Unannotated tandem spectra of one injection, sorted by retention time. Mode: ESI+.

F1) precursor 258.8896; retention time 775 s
| m/z | rel. int. |
|---|---|
| 90.976 | 999 |
| 104.003 | 55 |
| 132.983 | 89 |
| 149.082 | 76 |
| 175.092 | 93 |
| 190.013 | 93 |
| 200.761 | 89 |
| 203.077 | 103 |
| 257.112 | 79 |
| 257.198 | 58 |

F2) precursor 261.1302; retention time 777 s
| m/z | rel. int. |
|---|---|
| 178.126 | 37 |
| 187.088 | 49 |
| 214.987 | 49 |
| 216.064 | 33 |
| 245.122 | 35 |
| 257.205 | 41 |
| 261.130 | 999 |

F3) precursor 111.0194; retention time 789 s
| m/z | rel. int. |
|---|---|
| 88.002 | 999 |
| 97.007 | 262 |
| 109.004 | 785 |
| 109.015 | 809 |

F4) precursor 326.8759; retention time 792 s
| m/z | rel. int. |
|---|---|
| 90.977 | 999 |
| 135.006 | 142 |
| 158.964 | 480 |
| 208.903 | 151 |
| 242.856 | 138 |
| 243.898 | 160 |
| 261.898 | 302 |
| 262.903 | 178 |
| 263.888 | 178 |
| 268.993 | 155 |

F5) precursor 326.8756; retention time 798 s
| m/z | rel. int. |
|---|---|
| 90.976 | 999 |
| 158.963 | 325 |
| 184.205 | 109 |
| 210.884 | 122 |
| 233.896 | 119 |
| 261.891 | 150 |
| 263.887 | 297 |
| 267.051 | 134 |
| 279.910 | 137 |
| 283.160 | 150 |

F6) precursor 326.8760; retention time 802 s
| m/z | rel. int. |
|---|---|
| 90.974 | 839 |
| 140.902 | 129 |
| 158.963 | 999 |
| 159.962 | 195 |
| 216.927 | 186 |
| 234.911 | 178 |
| 245.909 | 133 |
| 261.904 | 253 |
| 262.880 | 142 |
| 263.883 | 186 |

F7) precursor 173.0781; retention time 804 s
| m/z | rel. int. |
|---|---|
| 129.091 | 33 |
| 130.057 | 103 |
| 173.078 | 999 |

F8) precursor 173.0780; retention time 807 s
| m/z | rel. int. |
|---|---|
| 131.080 | 44 |
| 173.078 | 999 |

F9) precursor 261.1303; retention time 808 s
| m/z | rel. int. |
|---|---|
| 107.963 | 84 |
| 145.067 | 59 |
| 164.089 | 68 |
| 189.013 | 72 |
| 203.057 | 47 |
| 221.867 | 34 |
| 237.998 | 41 |
| 261.130 | 999 |

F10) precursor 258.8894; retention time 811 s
| m/z | rel. int. |
|---|---|
| 90.978 | 999 |
| 104.010 | 135 |
| 135.002 | 361 |
| 155.965 | 122 |
| 190.019 | 174 |
| 212.108 | 161 |
| 213.007 | 245 |
| 216.124 | 84 |

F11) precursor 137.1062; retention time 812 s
| m/z | rel. int. |
|---|---|
| 117.958 | 67 |
| 121.074 | 81 |
| 137.108 | 999 |

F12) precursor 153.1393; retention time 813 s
| m/z | rel. int. |
|---|---|
| 110.070 | 28 |
| 125.111 | 38 |
| 133.980 | 33 |
| 153.137 | 999 |

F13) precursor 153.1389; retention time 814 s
| m/z | rel. int. |
|---|---|
| 112.087 | 46 |
| 115.963 | 40 |
| 124.092 | 72 |
| 126.069 | 36 |
| 136.080 | 46 |
| 153.136 | 999 |

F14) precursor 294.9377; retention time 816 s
| m/z | rel. int. |
|---|---|
| 90.977 | 573 |
| 91.979 | 118 |
| 137.063 | 77 |
| 151.148 | 77 |
| 158.962 | 999 |
| 181.050 | 118 |
| 215.155 | 97 |
| 226.949 | 723 |
| 256.136 | 110 |
| 279.227 | 97 |

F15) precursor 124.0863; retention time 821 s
| m/z | rel. int. |
|---|---|
| 109.141 | 11 |
| 124.087 | 999 |

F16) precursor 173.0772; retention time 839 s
| m/z | rel. int. |
|---|---|
| 84.079 | 77 |
| 87.042 | 77 |
| 113.057 | 104 |
| 130.060 | 164 |
| 131.073 | 70 |
| 173.076 | 999 |

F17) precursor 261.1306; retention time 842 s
| m/z | rel. int. |
|---|---|
| 90.977 | 65 |
| 125.027 | 65 |
| 177.045 | 79 |
| 217.901 | 56 |
| 251.915 | 69 |
| 257.989 | 46 |
| 261.131 | 999 |

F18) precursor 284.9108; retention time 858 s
| m/z | rel. int. |
|---|---|
| 80.948 | 218 |
| 82.944 | 166 |
| 90.976 | 144 |
| 194.871 | 104 |
| 216.923 | 999 |
| 227.079 | 130 |
| 261.900 | 207 |
| 263.888 | 107 |
| 279.899 | 185 |
| 283.284 | 144 |

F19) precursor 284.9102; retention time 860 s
| m/z | rel. int. |
|---|---|
| 80.946 | 362 |
| 82.942 | 238 |
| 90.975 | 87 |
| 216.896 | 93 |
| 216.921 | 999 |
| 218.924 | 167 |
| 219.005 | 114 |
| 222.877 | 74 |
| 261.901 | 142 |
| 279.903 | 142 |

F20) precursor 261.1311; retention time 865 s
| m/z | rel. int. |
|---|---|
| 80.948 | 35 |
| 87.081 | 32 |
| 90.975 | 51 |
| 216.059 | 41 |
| 220.872 | 42 |
| 228.896 | 48 |
| 230.131 | 28 |
| 237.984 | 28 |
| 259.162 | 41 |
| 261.131 | 999 |

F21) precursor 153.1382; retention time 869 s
| m/z | rel. int. |
|---|---|
| 97.064 | 50 |
| 110.072 | 34 |
| 153.137 | 999 |

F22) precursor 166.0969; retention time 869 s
| m/z | rel. int. |
|---|---|
| 81.041 | 67 |
| 82.943 | 48 |
| 97.066 | 81 |
| 124.025 | 92 |
| 124.082 | 333 |
| 125.081 | 159 |
| 138.101 | 92 |
| 148.087 | 237 |
| 166.094 | 999 |

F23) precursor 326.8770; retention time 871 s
| m/z | rel. int. |
|---|---|
| 90.951 | 111 |
| 90.977 | 999 |
| 158.922 | 101 |
| 158.964 | 808 |
| 173.095 | 101 |
| 216.920 | 111 |
| 245.044 | 101 |
| 258.026 | 107 |
| 279.903 | 168 |
| 286.142 | 107 |

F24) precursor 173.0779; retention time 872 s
| m/z | rel. int. |
|---|---|
| 122.774 | 101 |
| 130.062 | 57 |
| 173.078 | 999 |

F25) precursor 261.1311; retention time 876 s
| m/z | rel. int. |
|---|---|
| 147.081 | 71 |
| 161.093 | 99 |
| 167.086 | 55 |
| 191.018 | 47 |
| 204.111 | 57 |
| 261.132 | 999 |

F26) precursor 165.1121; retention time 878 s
| m/z | rel. int. |
|---|---|
| 107.059 | 70 |
| 117.056 | 35 |
| 121.071 | 48 |
| 124.086 | 287 |
| 125.082 | 84 |
| 126.075 | 35 |
| 135.095 | 51 |
| 148.083 | 99 |
| 149.113 | 40 |
| 165.112 | 999 |

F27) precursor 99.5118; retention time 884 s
| m/z | rel. int. |
|---|---|
| 79.001 | 112 |
| 83.012 | 70 |
| 87.005 | 141 |
| 88.004 | 571 |
| 88.074 | 55 |
| 96.008 | 69 |
| 97.010 | 999 |
| 98.009 | 172 |

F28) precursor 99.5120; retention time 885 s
| m/z | rel. int. |
|---|---|
| 74.934 | 28 |
| 79.000 | 72 |
| 84.945 | 28 |
| 85.899 | 36 |
| 88.004 | 347 |
| 89.005 | 33 |
| 91.007 | 33 |
| 96.008 | 36 |
| 97.009 | 999 |
| 98.004 | 61 |

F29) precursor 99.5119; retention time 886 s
| m/z | rel. int. |
|---|---|
| 78.998 | 39 |
| 87.004 | 143 |
| 88.004 | 367 |
| 89.001 | 30 |
| 92.948 | 54 |
| 96.009 | 143 |
| 97.009 | 999 |
| 98.007 | 157 |

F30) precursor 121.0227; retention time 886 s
| m/z | rel. int. |
|---|---|
| 78.929 | 561 |
| 96.940 | 999 |
| 100.012 | 785 |
| 106.018 | 359 |
| 109.054 | 393 |
| 115.020 | 382 |
| 117.961 | 438 |
| 118.024 | 359 |
| 118.967 | 628 |
| 119.023 | 561 |

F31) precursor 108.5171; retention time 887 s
| m/z | rel. int. |
|---|---|
| 77.997 | 91 |
| 87.004 | 999 |
| 89.007 | 97 |
| 95.011 | 371 |
| 96.009 | 212 |
| 98.013 | 825 |
| 100.013 | 91 |
| 105.016 | 126 |
| 106.016 | 136 |
| 107.017 | 93 |

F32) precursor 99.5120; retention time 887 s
| m/z | rel. int. |
|---|---|
| 78.998 | 129 |
| 83.997 | 43 |
| 87.003 | 531 |
| 88.004 | 467 |
| 89.000 | 31 |
| 90.946 | 66 |
| 92.948 | 42 |
| 96.009 | 397 |
| 97.009 | 999 |
| 98.006 | 114 |

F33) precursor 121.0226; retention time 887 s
| m/z | rel. int. |
|---|---|
| 78.928 | 779 |
| 79.016 | 228 |
| 88.025 | 690 |
| 90.944 | 367 |
| 95.007 | 397 |
| 97.010 | 632 |
| 109.021 | 367 |
| 112.020 | 397 |
| 114.980 | 309 |
| 118.022 | 999 |

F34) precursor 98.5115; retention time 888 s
| m/z | rel. int. |
|---|---|
| 77.997 | 125 |
| 86.006 | 89 |
| 87.004 | 999 |
| 88.004 | 180 |
| 89.948 | 41 |
| 90.952 | 41 |
| 92.946 | 38 |
| 95.011 | 67 |
| 96.009 | 886 |
| 97.009 | 412 |

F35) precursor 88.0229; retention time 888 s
| m/z | rel. int. |
|---|---|
| 86.006 | 999 |
| 86.030 | 120 |
| 86.109 | 120 |

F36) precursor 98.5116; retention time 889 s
| m/z | rel. int. |
|---|---|
| 86.006 | 66 |
| 87.004 | 999 |
| 88.005 | 94 |
| 88.947 | 33 |
| 90.947 | 38 |
| 91.017 | 28 |
| 95.009 | 53 |
| 96.009 | 955 |
| 97.008 | 147 |

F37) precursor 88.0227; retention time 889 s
| m/z | rel. int. |
|---|---|
| 74.938 | 245 |
| 85.008 | 276 |
| 86.007 | 999 |

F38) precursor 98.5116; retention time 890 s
| m/z | rel. int. |
|---|---|
| 77.998 | 47 |
| 86.006 | 32 |
| 87.003 | 772 |
| 88.003 | 31 |
| 90.946 | 26 |
| 95.011 | 60 |
| 96.009 | 999 |
| 97.008 | 29 |

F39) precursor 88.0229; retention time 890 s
| m/z | rel. int. |
|---|---|
| 76.999 | 137 |
| 77.998 | 179 |
| 78.059 | 158 |
| 85.941 | 152 |
| 86.008 | 999 |

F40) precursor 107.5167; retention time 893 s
| m/z | rel. int. |
|---|---|
| 84.013 | 269 |
| 86.007 | 252 |
| 88.955 | 151 |
| 93.021 | 999 |
| 102.024 | 327 |
| 105.015 | 176 |

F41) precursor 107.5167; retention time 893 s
| m/z | rel. int. |
|---|---|
| 86.006 | 481 |
| 93.018 | 245 |
| 95.012 | 999 |
| 96.007 | 217 |
| 97.951 | 349 |
| 98.013 | 283 |
| 101.024 | 217 |
| 102.023 | 358 |

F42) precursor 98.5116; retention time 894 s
| m/z | rel. int. |
|---|---|
| 77.998 | 99 |
| 82.997 | 27 |
| 86.005 | 74 |
| 87.004 | 999 |
| 88.951 | 21 |
| 90.948 | 74 |
| 95.012 | 63 |
| 96.009 | 943 |

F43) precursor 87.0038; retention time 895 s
| m/z | rel. int. |
|---|---|
| 84.016 | 128 |
| 87.005 | 999 |

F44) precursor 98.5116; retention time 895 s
| m/z | rel. int. |
|---|---|
| 77.996 | 28 |
| 86.005 | 65 |
| 87.003 | 881 |
| 90.946 | 24 |
| 95.011 | 59 |
| 96.009 | 999 |
| 97.010 | 30 |

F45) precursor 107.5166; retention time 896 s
| m/z | rel. int. |
|---|---|
| 79.021 | 241 |
| 93.020 | 999 |
| 95.010 | 715 |
| 97.953 | 139 |

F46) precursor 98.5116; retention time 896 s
| m/z | rel. int. |
|---|---|
| 77.998 | 69 |
| 86.005 | 100 |
| 86.979 | 26 |
| 87.004 | 859 |
| 88.954 | 23 |
| 90.946 | 27 |
| 95.011 | 56 |
| 96.009 | 999 |
| 97.009 | 24 |

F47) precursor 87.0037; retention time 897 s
| m/z | rel. int. |
|---|---|
| 77.998 | 464 |
| 84.017 | 189 |
| 85.006 | 229 |
| 87.004 | 999 |

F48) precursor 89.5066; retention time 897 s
| m/z | rel. int. |
|---|---|
| 77.998 | 53 |
| 86.006 | 93 |
| 87.004 | 999 |

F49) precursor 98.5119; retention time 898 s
| m/z | rel. int. |
|---|---|
| 77.999 | 111 |
| 86.006 | 81 |
| 87.004 | 999 |
| 88.004 | 35 |
| 90.947 | 65 |
| 95.012 | 28 |
| 96.009 | 581 |
| 97.009 | 48 |

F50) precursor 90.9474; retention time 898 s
| m/z | rel. int. |
|---|---|
| 79.017 | 21 |
| 81.938 | 44 |
| 87.004 | 999 |
| 88.022 | 59 |
| 88.952 | 23 |
| 90.948 | 384 |

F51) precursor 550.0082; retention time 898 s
| m/z | rel. int. |
|---|---|
| 115.958 | 77 |
| 133.971 | 108 |
| 525.994 | 66 |
| 526.993 | 974 |
| 527.495 | 287 |
| 527.997 | 95 |
| 537.998 | 56 |
| 538.498 | 999 |
| 539.004 | 172 |
| 539.499 | 124 |

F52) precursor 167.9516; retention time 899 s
| m/z | rel. int. |
|---|---|
| 84.960 | 999 |
| 90.948 | 97 |
| 99.942 | 58 |
| 102.969 | 104 |
| 120.972 | 56 |
| 131.973 | 77 |
| 143.996 | 147 |
| 148.018 | 58 |
| 162.008 | 82 |
| 166.106 | 66 |

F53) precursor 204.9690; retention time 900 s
| m/z | rel. int. |
|---|---|
| 84.960 | 179 |
| 133.987 | 272 |
| 143.996 | 311 |
| 145.933 | 171 |
| 158.982 | 548 |
| 163.939 | 470 |
| 174.004 | 175 |
| 176.970 | 183 |
| 180.985 | 365 |
| 181.951 | 999 |

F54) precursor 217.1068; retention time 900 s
| m/z | rel. int. |
|---|---|
| 134.955 | 95 |
| 135.921 | 79 |
| 151.936 | 125 |
| 152.966 | 99 |
| 155.982 | 95 |
| 167.960 | 92 |
| 176.970 | 143 |
| 195.017 | 150 |
| 206.938 | 123 |
| 217.103 | 999 |

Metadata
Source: Mus musculus
Acquired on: Bruker impact HD (Q-TOF)
Preparation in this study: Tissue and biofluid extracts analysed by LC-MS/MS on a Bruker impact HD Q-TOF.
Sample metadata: time: embryonic day 17.5
Study: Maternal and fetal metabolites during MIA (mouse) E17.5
